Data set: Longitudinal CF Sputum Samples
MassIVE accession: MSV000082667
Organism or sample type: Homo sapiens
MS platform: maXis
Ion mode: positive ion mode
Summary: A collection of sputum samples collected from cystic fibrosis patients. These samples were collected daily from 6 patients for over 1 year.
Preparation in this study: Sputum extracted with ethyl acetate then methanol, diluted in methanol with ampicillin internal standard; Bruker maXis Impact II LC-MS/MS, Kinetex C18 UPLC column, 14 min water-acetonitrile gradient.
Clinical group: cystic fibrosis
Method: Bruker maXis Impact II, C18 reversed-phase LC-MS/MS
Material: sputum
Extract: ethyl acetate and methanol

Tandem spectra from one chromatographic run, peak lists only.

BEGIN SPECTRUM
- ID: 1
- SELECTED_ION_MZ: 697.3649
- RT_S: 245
#Mass	rel_int
697.365	999
695.400	74
684.099	83
669.511	84
653.340	98
634.611	75
633.357	82
632.477	72
629.044	82
612.223	76
598.321	74
596.808	126
583.350	195
562.245	82
540.188	99
538.340	76
508.963	76
471.260	82
470.300	74
470.259	207
449.215	74
381.265	73
350.104	85
229.155	130
215.135	74
203.075	81
187.146	85
101.065	120
END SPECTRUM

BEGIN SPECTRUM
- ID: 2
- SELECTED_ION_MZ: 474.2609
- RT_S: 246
#Mass	rel_int
448.267	190
426.316	319
414.257	209
400.302	159
398.204	241
397.210	164
391.232	219
388.187	186
385.213	205
368.189	176
366.262	163
356.148	179
341.211	164
312.148	166
279.097	405
278.155	728
270.190	359
253.166	341
243.138	187
200.139	188
197.125	164
158.089	160
157.080	225
147.113	255
136.071	999
130.081	355
129.100	265
86.091	323
END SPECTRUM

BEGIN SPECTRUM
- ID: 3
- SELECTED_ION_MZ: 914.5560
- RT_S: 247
#Mass	rel_int
914.557	999
864.457	98
861.626	89
860.380	98
851.123	93
784.466	91
783.466	343
766.465	139
765.450	115
747.799	90
700.444	121
683.407	122
671.387	190
670.378	636
653.363	190
652.370	374
649.578	106
613.390	226
572.303	182
571.349	101
569.322	97
553.297	107
500.290	128
482.295	117
456.243	112
384.177	94
369.208	189
366.135	96
END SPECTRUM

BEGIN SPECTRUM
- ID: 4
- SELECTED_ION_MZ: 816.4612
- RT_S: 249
#Mass	rel_int
816.463	999
727.416	348
709.396	182
615.326	158
614.329	576
597.324	171
596.314	317
586.333	335
568.322	139
517.302	270
502.248	163
501.248	321
483.233	130
473.252	130
429.262	219
428.247	273
410.232	128
400.253	139
315.164	190
301.176	157
300.169	126
297.153	193
287.169	148
279.130	159
272.176	413
229.147	340
228.135	135
87.093	150
END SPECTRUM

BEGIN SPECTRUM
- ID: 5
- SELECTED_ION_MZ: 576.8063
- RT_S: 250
#Mass	rel_int
576.804	636
575.299	226
572.314	111
565.308	185
564.309	379
561.309	112
559.708	130
550.680	130
524.557	122
518.680	117
476.214	113
417.239	121
363.212	149
362.209	173
344.155	125
275.149	145
269.128	147
247.137	243
246.130	124
230.072	116
226.124	109
220.148	308
219.144	999
217.114	108
211.143	148
176.050	120
147.110	138
120.075	385
END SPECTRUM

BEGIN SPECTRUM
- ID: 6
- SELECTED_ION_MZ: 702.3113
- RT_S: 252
#Mass	rel_int
698.388	90
694.284	106
660.064	100
583.348	100
505.305	100
470.257	212
455.185	118
428.210	107
427.201	181
426.200	999
343.211	165
342.196	288
329.152	336
324.145	186
316.156	113
279.137	147
249.116	114
246.127	214
245.129	179
243.151	107
242.148	121
231.102	144
229.123	385
217.133	429
214.152	185
201.123	286
189.088	90
101.066	100
END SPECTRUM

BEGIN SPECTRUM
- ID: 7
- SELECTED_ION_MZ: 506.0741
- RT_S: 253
#Mass	rel_int
495.322	120
440.784	103
438.304	97
386.236	169
385.244	143
382.245	242
371.241	139
369.209	115
302.167	115
284.194	104
284.167	102
272.158	104
260.199	132
252.133	98
240.133	233
227.163	101
226.153	327
215.136	176
199.177	243
199.109	105
187.141	999
185.161	122
181.097	214
173.088	206
155.084	97
129.097	713
127.082	105
86.091	331
END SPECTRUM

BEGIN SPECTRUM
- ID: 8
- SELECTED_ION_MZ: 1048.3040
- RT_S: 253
#Mass	rel_int
1048.314	107
1046.614	91
1046.295	61
1028.468	87
1013.663	70
1007.436	77
1004.762	117
966.582	125
961.062	76
861.146	67
836.465	69
835.438	173
816.356	80
774.739	76
752.257	63
742.106	72
720.736	93
690.008	71
659.387	60
558.319	67
544.260	66
490.774	77
337.099	70
303.164	89
280.136	148
279.131	999
201.038	67
187.098	63
END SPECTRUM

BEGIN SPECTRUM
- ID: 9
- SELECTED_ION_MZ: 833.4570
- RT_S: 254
#Mass	rel_int
833.455	419
831.932	255
831.450	269
827.448	195
801.439	467
800.430	617
714.403	179
666.368	424
665.867	397
665.356	782
656.368	191
651.889	170
635.852	213
616.335	224
615.347	395
614.839	396
614.350	355
585.815	289
585.369	211
585.321	920
584.815	999
575.811	240
558.312	298
486.256	525
270.139	222
229.151	232
216.140	204
215.136	925
END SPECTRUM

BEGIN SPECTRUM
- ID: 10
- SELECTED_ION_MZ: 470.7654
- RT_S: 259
#Mass	rel_int
425.188	465
421.726	311
419.242	695
406.131	509
397.079	318
395.147	322
387.173	417
372.870	384
348.891	373
312.151	333
297.178	329
275.128	498
263.137	439
254.159	483
246.043	388
245.184	765
237.132	545
233.136	307
227.178	315
225.127	629
212.100	424
201.128	340
201.016	311
199.180	340
197.132	999
130.063	435
115.083	472
86.089	351
END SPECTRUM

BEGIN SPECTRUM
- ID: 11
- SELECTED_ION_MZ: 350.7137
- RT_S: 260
#Mass	rel_int
333.090	186
324.198	74
261.104	107
231.083	78
230.116	80
229.115	254
218.023	115
201.120	264
201.063	346
200.077	92
199.052	75
192.063	70
189.064	135
185.068	100
174.054	70
173.067	208
164.065	113
161.043	116
160.038	999
146.056	74
142.026	72
131.116	148
118.058	79
116.070	78
114.034	492
106.060	539
87.024	90
86.090	147
END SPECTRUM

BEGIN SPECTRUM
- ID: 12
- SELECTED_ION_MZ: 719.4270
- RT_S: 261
#Mass	rel_int
717.748	187
717.411	769
693.360	160
685.588	160
622.358	216
600.321	161
572.321	191
571.323	904
554.301	178
543.335	275
473.262	326
472.260	999
471.303	165
458.252	479
455.228	230
445.241	170
443.312	164
441.288	170
360.216	233
359.177	970
341.217	175
246.090	624
245.127	165
244.122	185
227.177	296
217.118	224
215.137	237
159.089	349
END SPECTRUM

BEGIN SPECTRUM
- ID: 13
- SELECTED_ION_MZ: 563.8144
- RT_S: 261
#Mass	rel_int
519.119	599
511.608	579
489.275	652
472.665	762
469.531	583
461.234	573
449.244	579
424.741	558
407.230	605
401.228	915
397.252	636
385.166	562
351.698	999
312.159	820
306.158	547
302.170	810
294.154	789
279.158	962
263.133	715
261.157	799
236.147	720
225.119	873
173.128	804
171.111	757
159.089	731
136.069	915
132.096	741
120.075	810
END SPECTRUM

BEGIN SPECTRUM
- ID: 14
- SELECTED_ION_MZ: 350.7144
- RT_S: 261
#Mass	rel_int
333.090	69
305.099	87
287.082	47
261.097	43
259.077	72
255.113	40
243.152	40
242.144	65
229.117	289
225.122	47
213.063	111
201.120	608
201.063	165
199.186	39
192.058	66
189.067	126
173.069	115
163.083	39
162.042	89
161.039	96
160.039	999
118.085	54
115.033	45
114.034	564
106.062	253
87.020	72
86.092	55
84.040	44
END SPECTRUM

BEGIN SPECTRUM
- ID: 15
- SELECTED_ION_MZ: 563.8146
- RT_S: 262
#Mass	rel_int
558.838	233
506.743	214
480.721	253
476.908	218
425.235	405
423.668	241
408.251	235
397.241	999
388.666	334
385.169	239
352.201	486
351.693	411
313.153	280
312.149	287
304.117	220
302.164	293
295.165	216
293.153	274
254.161	634
238.140	214
233.154	310
213.158	241
197.125	937
185.164	214
173.125	270
156.121	274
120.075	243
118.079	239
END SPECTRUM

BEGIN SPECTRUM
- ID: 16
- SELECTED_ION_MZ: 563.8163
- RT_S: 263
#Mass	rel_int
532.246	200
496.764	187
479.808	196
450.229	182
425.251	226
408.236	343
407.235	354
401.228	306
397.245	568
380.235	219
379.233	724
373.235	302
356.200	187
352.198	198
351.698	438
342.692	255
313.154	227
312.154	999
302.164	401
254.161	326
229.146	194
225.125	216
215.099	204
201.125	255
173.123	691
136.070	207
120.076	269
86.092	713
END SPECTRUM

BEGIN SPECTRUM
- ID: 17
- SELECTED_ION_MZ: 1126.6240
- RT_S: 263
#Mass	rel_int
1126.625	999
1124.591	35
1124.177	87
1123.626	48
1118.934	37
1081.073	39
1062.260	49
1037.341	35
1036.808	38
1024.403	61
1021.823	32
1019.379	34
1016.324	33
948.664	40
944.112	43
892.227	31
827.274	33
815.938	34
796.337	39
778.693	49
664.852	34
632.331	33
427.214	46
367.132	34
317.173	30
292.100	34
274.084	33
217.138	34
END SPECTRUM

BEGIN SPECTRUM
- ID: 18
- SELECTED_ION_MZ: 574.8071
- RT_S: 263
#Mass	rel_int
574.805	999
572.459	47
572.228	37
571.334	42
565.797	64
563.259	37
560.786	62
525.783	72
525.371	42
525.280	89
514.242	47
510.302	37
495.795	39
483.107	39
459.900	38
449.225	38
439.337	36
407.225	58
365.697	38
334.164	46
312.149	41
227.172	59
211.145	37
201.116	47
172.111	36
164.092	47
104.054	43
86.090	58
END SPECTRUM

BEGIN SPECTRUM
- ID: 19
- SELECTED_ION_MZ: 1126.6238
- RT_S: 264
#Mass	rel_int
1126.620	999
1121.622	39
1117.871	51
1080.160	47
1060.189	51
1041.485	47
1028.768	70
1026.321	33
969.684	46
957.957	44
955.924	36
935.993	38
900.367	39
800.082	44
661.245	40
658.244	36
595.278	54
582.803	39
408.168	34
379.205	34
366.121	31
313.093	34
292.098	33
275.122	36
204.082	39
138.049	36
116.049	35
80.940	32
END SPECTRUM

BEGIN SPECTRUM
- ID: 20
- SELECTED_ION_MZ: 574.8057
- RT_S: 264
#Mass	rel_int
574.805	999
566.307	81
562.773	83
560.799	63
485.111	71
481.727	67
480.229	60
478.493	67
477.660	69
451.761	76
397.185	80
390.239	62
389.186	75
382.738	60
375.169	59
341.262	86
327.237	59
316.118	62
299.164	72
291.144	62
280.181	60
240.130	60
236.110	59
213.169	74
201.118	69
159.092	91
120.078	60
86.088	72
END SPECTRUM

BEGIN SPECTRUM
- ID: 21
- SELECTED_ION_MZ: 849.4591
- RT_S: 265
#Mass	rel_int
849.457	999
840.939	44
840.437	53
821.545	42
816.481	47
815.465	53
808.001	40
807.335	42
791.904	49
790.931	126
784.400	124
749.663	40
731.026	38
716.887	42
698.372	67
673.295	48
671.300	92
654.274	71
606.840	38
576.292	90
575.304	82
574.287	493
558.214	85
429.167	84
248.068	45
247.070	51
183.048	40
129.099	49
END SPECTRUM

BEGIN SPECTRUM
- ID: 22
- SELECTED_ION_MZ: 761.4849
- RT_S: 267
#Mass	rel_int
761.485	999
759.393	96
753.517	101
752.475	173
713.678	99
701.955	91
700.367	108
696.439	90
695.929	94
681.226	103
678.662	102
654.916	206
654.409	207
652.178	104
651.394	96
615.282	86
611.393	201
610.901	190
593.256	89
589.375	152
545.861	114
513.345	93
488.245	87
302.169	658
215.134	195
187.140	368
187.105	102
125.112	86
END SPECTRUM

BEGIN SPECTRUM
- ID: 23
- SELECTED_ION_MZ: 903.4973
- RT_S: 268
#Mass	rel_int
903.497	999
894.069	68
875.127	65
873.031	65
870.897	65
865.858	74
854.162	81
846.944	77
845.929	83
843.447	96
797.435	64
770.424	74
716.225	69
651.656	65
633.370	207
589.350	68
588.337	299
572.281	87
571.989	63
561.363	64
490.285	68
478.265	79
477.272	248
441.273	154
379.228	81
344.210	63
342.229	78
342.199	120
END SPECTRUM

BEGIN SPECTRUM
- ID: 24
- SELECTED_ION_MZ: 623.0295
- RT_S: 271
#Mass	rel_int
623.035	419
621.043	59
591.857	61
571.299	56
569.324	96
566.083	58
549.090	49
537.341	45
532.995	51
525.841	45
498.317	50
495.983	65
490.248	67
452.334	44
405.448	51
385.238	48
377.183	47
357.175	52
341.215	55
302.169	81
253.112	71
243.134	104
215.137	288
187.142	999
185.088	44
171.109	69
133.096	45
87.080	51
END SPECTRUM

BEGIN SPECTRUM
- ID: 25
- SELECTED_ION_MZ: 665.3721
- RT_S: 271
#Mass	rel_int
665.372	135
645.833	67
631.847	83
604.854	66
592.355	112
591.348	404
589.299	70
588.791	100
588.339	78
587.323	92
488.257	201
445.242	73
442.265	156
429.291	84
428.285	386
375.165	181
325.183	73
288.155	118
260.195	71
212.103	115
201.120	586
174.130	120
173.126	999
169.095	90
147.108	65
136.072	102
120.077	93
86.090	81
END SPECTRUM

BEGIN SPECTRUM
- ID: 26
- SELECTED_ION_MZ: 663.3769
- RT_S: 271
#Mass	rel_int
659.024	46
631.829	47
631.360	46
592.354	120
591.350	168
588.321	51
587.323	148
531.288	44
489.258	47
443.267	69
442.268	112
429.291	72
428.283	243
425.241	62
375.166	119
352.711	65
331.231	57
325.184	58
288.158	87
280.167	53
263.094	44
262.086	93
260.193	56
212.096	45
201.120	430
174.128	97
173.125	999
120.078	56
END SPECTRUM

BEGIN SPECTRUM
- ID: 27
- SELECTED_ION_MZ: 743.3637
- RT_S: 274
#Mass	rel_int
743.356	999
740.743	133
734.902	132
733.875	168
725.852	135
723.192	140
722.926	125
705.388	121
704.456	123
698.448	161
670.854	125
660.415	129
642.376	129
593.982	148
564.309	252
480.195	147
463.165	123
452.196	474
333.123	200
301.148	133
288.212	216
251.168	120
249.088	173
246.083	298
235.105	192
189.086	180
187.143	173
104.048	192
END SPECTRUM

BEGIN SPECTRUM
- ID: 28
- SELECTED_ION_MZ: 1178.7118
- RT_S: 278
#Mass	rel_int
1178.709	999
1177.046	73
1176.604	91
1175.096	51
1092.669	74
1067.582	54
1061.642	53
1045.832	63
1014.999	56
1008.690	46
982.466	46
940.128	54
871.222	50
848.201	80
759.301	73
741.431	52
739.448	278
738.447	49
737.451	53
720.463	55
719.446	57
514.272	50
442.258	50
440.283	160
366.141	63
337.105	46
237.182	52
184.098	49
END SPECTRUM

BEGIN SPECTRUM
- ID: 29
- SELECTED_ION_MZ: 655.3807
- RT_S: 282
#Mass	rel_int
622.357	205
594.360	144
572.327	169
571.325	720
556.350	126
554.300	141
543.333	312
526.307	142
510.285	100
509.276	129
474.255	99
473.260	172
472.254	586
459.245	212
458.242	219
455.235	133
444.272	138
443.265	226
442.267	999
440.288	253
425.246	133
359.172	877
341.222	135
325.186	235
246.091	221
212.101	633
200.140	129
104.048	132
END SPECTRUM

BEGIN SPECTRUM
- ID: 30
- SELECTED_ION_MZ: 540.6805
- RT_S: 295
#Mass	rel_int
538.822	149
496.198	140
477.197	136
461.020	127
449.194	196
439.970	128
437.105	132
423.049	138
407.128	255
391.961	122
391.149	118
386.901	129
382.145	157
381.157	295
375.068	152
371.918	120
339.670	153
334.092	371
333.089	459
296.133	138
280.119	120
268.135	146
231.104	142
217.074	158
212.070	121
206.084	120
160.041	999
114.038	209
END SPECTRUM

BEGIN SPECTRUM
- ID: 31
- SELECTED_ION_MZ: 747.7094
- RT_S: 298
#Mass	rel_int
747.705	999
745.963	96
745.150	97
741.703	232
725.838	90
719.852	103
716.922	134
712.950	95
703.359	200
692.340	101
665.299	83
661.368	111
660.890	115
660.853	103
660.346	156
618.677	88
605.553	148
523.297	105
480.187	101
462.185	86
436.724	87
435.166	148
333.120	195
283.150	89
270.127	93
246.088	534
201.068	188
193.049	105
END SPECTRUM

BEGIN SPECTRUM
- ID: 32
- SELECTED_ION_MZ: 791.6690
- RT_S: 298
#Mass	rel_int
789.905	64
789.618	62
789.046	67
784.768	60
761.368	61
701.721	81
666.819	58
653.352	61
647.365	58
619.097	68
613.052	67
607.556	75
606.553	158
605.548	999
604.536	75
604.279	87
603.620	57
603.535	105
570.512	78
558.201	61
494.244	63
342.301	61
262.900	70
229.162	60
215.135	96
212.096	62
184.072	65
125.092	75
END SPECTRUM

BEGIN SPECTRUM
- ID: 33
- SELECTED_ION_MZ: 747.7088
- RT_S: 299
#Mass	rel_int
747.705	999
742.040	156
741.711	240
741.369	210
704.042	104
703.370	158
660.849	227
660.350	192
606.554	190
605.545	214
595.917	131
579.263	127
551.254	113
517.302	175
463.165	244
462.177	181
452.194	130
435.183	263
417.163	110
333.121	251
287.143	102
246.088	666
229.062	139
218.094	204
201.067	221
121.079	124
104.048	494
101.069	105
END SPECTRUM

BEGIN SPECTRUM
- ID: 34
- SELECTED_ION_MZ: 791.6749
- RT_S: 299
#Mass	rel_int
789.733	78
789.400	152
781.378	119
766.129	78
757.531	65
754.959	65
720.356	100
718.926	70
691.910	68
664.225	111
607.569	227
606.550	412
605.554	999
604.539	83
603.518	133
592.602	121
563.835	81
513.055	63
472.193	63
450.898	74
450.802	81
361.976	106
265.250	64
261.157	73
173.078	67
140.005	88
136.075	97
120.078	79
END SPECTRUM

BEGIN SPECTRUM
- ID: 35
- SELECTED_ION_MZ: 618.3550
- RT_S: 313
#Mass	rel_int
616.738	199
614.316	230
584.628	164
553.358	175
524.255	170
520.233	227
519.224	319
503.262	253
502.212	213
501.569	170
498.973	167
399.070	178
390.180	236
389.164	153
343.162	181
261.162	155
234.117	324
232.173	202
231.168	999
217.097	170
213.155	338
185.164	249
175.070	167
165.046	169
146.999	167
104.100	216
99.050	166
86.093	419
END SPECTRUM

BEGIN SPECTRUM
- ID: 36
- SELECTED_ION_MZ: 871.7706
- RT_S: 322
#Mass	rel_int
871.770	999
869.191	52
866.092	101
852.236	49
842.430	47
831.934	130
831.453	48
805.318	48
804.412	89
804.063	72
798.397	72
605.532	52
602.261	61
601.253	75
561.284	48
504.291	46
504.224	72
391.156	48
374.199	68
373.192	297
345.194	180
302.149	49
260.106	151
204.086	79
203.136	55
203.083	130
128.093	53
120.077	99
END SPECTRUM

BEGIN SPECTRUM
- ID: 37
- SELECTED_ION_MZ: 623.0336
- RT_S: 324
#Mass	rel_int
623.035	999
621.081	98
602.150	94
559.003	161
558.005	201
540.011	720
539.887	98
506.112	130
477.990	277
476.020	143
475.990	237
444.871	106
427.250	126
415.968	151
398.848	130
351.976	177
309.125	94
301.134	155
295.681	121
233.087	109
228.934	130
204.972	127
186.872	105
181.086	117
171.105	97
131.066	94
125.985	111
119.077	130
END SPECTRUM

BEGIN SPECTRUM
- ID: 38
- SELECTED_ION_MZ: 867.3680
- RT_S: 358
#Mass	rel_int
865.715	28
863.711	25
815.322	21
796.441	21
762.019	25
661.122	36
606.550	47
605.552	87
604.535	21
603.533	75
536.664	25
520.973	22
490.294	23
474.259	25
470.258	21
464.208	22
456.172	24
455.160	110
454.172	305
453.283	23
453.167	999
452.234	31
437.193	59
323.124	22
215.139	22
198.110	23
169.126	21
167.073	22
END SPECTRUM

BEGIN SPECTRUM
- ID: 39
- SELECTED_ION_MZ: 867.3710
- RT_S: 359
#Mass	rel_int
765.935	22
703.351	26
697.372	43
686.338	28
607.556	50
606.560	57
605.552	78
604.544	24
603.537	25
541.339	24
520.766	31
492.372	24
477.247	23
456.166	29
455.167	165
454.171	215
453.169	999
438.210	25
437.178	29
419.300	25
415.222	29
401.215	26
266.117	26
243.131	24
225.075	25
213.095	21
201.086	21
187.143	24
END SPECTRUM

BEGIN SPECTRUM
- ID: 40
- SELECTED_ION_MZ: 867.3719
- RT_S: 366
#Mass	rel_int
812.454	68
762.441	60
757.942	74
649.805	71
607.570	52
606.554	73
605.547	200
604.566	54
602.530	49
554.330	52
550.216	51
547.776	51
504.069	50
478.227	54
455.172	93
454.175	323
453.166	999
451.268	54
438.253	50
437.191	165
416.226	50
395.347	49
226.121	49
225.076	56
207.996	110
202.077	83
187.144	66
86.092	91
END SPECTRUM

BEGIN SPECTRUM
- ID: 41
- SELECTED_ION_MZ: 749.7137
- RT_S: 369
#Mass	rel_int
749.725	178
745.750	76
744.358	89
666.300	75
656.391	81
635.222	84
616.314	106
606.558	311
605.554	431
566.976	84
560.302	176
519.717	84
438.197	110
437.195	395
419.226	149
391.231	115
348.193	110
337.104	91
335.161	85
279.272	85
278.150	116
277.155	345
250.170	90
249.156	999
184.072	134
143.076	83
136.071	228
104.105	120
END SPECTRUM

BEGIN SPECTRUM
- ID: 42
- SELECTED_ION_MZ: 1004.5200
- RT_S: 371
#Mass	rel_int
1004.525	131
998.893	101
965.498	140
965.183	155
964.826	279
964.496	194
910.816	161
910.473	201
867.784	101
866.802	135
866.467	220
857.395	103
835.454	93
833.785	106
702.288	148
701.296	189
516.316	95
513.236	664
495.216	109
415.173	153
414.166	999
394.177	155
343.195	139
295.120	181
284.128	360
283.126	877
215.139	104
136.069	250
END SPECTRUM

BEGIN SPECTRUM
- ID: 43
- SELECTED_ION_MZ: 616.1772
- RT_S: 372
#Mass	rel_int
616.177	999
614.188	115
592.290	77
575.320	81
567.687	71
557.163	634
532.740	92
526.287	110
496.322	76
432.907	74
353.094	72
338.278	208
337.385	71
337.271	248
334.161	79
333.128	90
283.021	253
280.144	72
265.268	81
264.260	81
263.235	74
187.069	72
186.116	84
168.066	72
138.054	85
130.042	75
121.082	79
97.041	73
END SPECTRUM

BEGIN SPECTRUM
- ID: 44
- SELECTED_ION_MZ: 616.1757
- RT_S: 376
#Mass	rel_int
616.178	999
558.166	61
557.151	207
555.166	34
544.158	57
517.267	48
509.888	58
496.069	46
482.201	34
464.262	42
452.989	36
447.207	36
413.992	35
407.859	41
406.664	51
389.146	45
350.236	38
337.276	70
311.146	33
300.285	36
264.267	129
251.084	54
187.074	90
186.108	36
149.057	74
140.066	42
102.053	35
87.091	46
END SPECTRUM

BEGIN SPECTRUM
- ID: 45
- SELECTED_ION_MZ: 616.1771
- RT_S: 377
#Mass	rel_int
616.176	999
614.172	112
569.149	63
557.161	411
521.500	77
516.303	60
439.207	66
416.209	74
409.315	65
349.190	64
337.279	132
316.041	72
313.170	59
305.141	73
288.129	88
285.132	63
284.080	67
283.016	67
268.817	64
264.263	185
243.146	80
228.925	72
204.085	73
193.079	70
186.072	59
168.061	62
138.049	102
129.098	77
END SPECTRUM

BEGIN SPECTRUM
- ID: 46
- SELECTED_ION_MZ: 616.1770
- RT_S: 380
#Mass	rel_int
616.178	999
602.146	35
599.170	36
574.158	43
559.175	61
558.170	49
557.166	337
473.196	52
443.753	36
443.071	34
440.249	48
357.141	41
355.221	40
337.279	45
337.096	41
334.181	42
283.282	35
264.264	44
256.135	39
256.095	34
195.000	44
168.065	54
155.060	35
138.048	37
137.073	48
98.978	40
95.082	44
91.034	47
END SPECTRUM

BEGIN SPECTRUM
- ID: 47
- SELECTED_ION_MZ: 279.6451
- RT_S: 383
#Mass	rel_int
258.040	103
250.116	74
241.102	127
240.098	314
232.964	66
228.986	83
216.978	360
210.961	126
198.966	132
194.094	120
190.958	410
185.892	72
184.070	922
181.024	116
180.946	75
175.029	70
172.954	110
170.924	79
167.042	73
165.006	112
162.941	85
149.007	102
147.001	69
139.028	84
136.925	75
135.919	123
124.994	999
86.089	228
END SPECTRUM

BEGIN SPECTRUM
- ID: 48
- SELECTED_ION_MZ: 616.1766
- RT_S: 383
#Mass	rel_int
616.175	999
614.186	79
589.334	29
558.169	94
557.164	393
555.176	31
520.521	29
516.235	26
499.183	29
484.671	52
417.294	25
407.065	25
389.227	25
367.044	26
359.718	26
356.377	35
328.164	30
328.052	31
300.994	26
300.929	25
295.108	43
282.269	34
269.975	33
269.008	32
184.075	43
171.067	25
104.103	43
102.049	35
END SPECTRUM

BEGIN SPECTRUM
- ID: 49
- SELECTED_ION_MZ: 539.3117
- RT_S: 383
#Mass	rel_int
539.311	156
537.365	34
522.957	32
497.210	74
495.160	36
483.249	999
480.186	32
479.181	33
474.214	33
473.200	44
439.259	29
371.686	57
338.276	52
337.274	290
280.127	33
256.259	27
240.093	47
225.989	27
184.069	156
166.058	30
164.986	40
146.979	310
141.065	34
140.060	30
104.102	74
95.080	31
91.048	30
86.097	26
END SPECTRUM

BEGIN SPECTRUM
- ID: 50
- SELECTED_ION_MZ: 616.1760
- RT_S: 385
#Mass	rel_int
616.177	999
614.185	85
560.200	25
558.166	156
557.248	45
557.164	368
557.030	28
555.177	31
527.222	38
526.226	24
520.492	25
452.128	26
445.703	31
361.206	40
338.102	27
300.161	24
299.193	45
294.029	26
267.286	33
264.259	80
230.129	29
213.036	32
211.060	29
193.996	35
184.072	38
159.070	27
140.068	25
138.050	27
END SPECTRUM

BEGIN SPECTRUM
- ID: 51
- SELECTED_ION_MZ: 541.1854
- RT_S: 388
#Mass	rel_int
524.175	186
523.170	431
521.175	55
484.247	90
483.249	232
460.716	40
457.173	47
455.191	40
444.152	43
339.277	43
337.274	70
333.166	56
313.155	56
295.158	99
275.141	102
265.151	82
257.079	45
245.085	55
222.099	47
221.088	68
205.065	44
195.113	42
184.072	999
179.080	40
159.076	42
146.982	80
124.995	91
121.059	40
END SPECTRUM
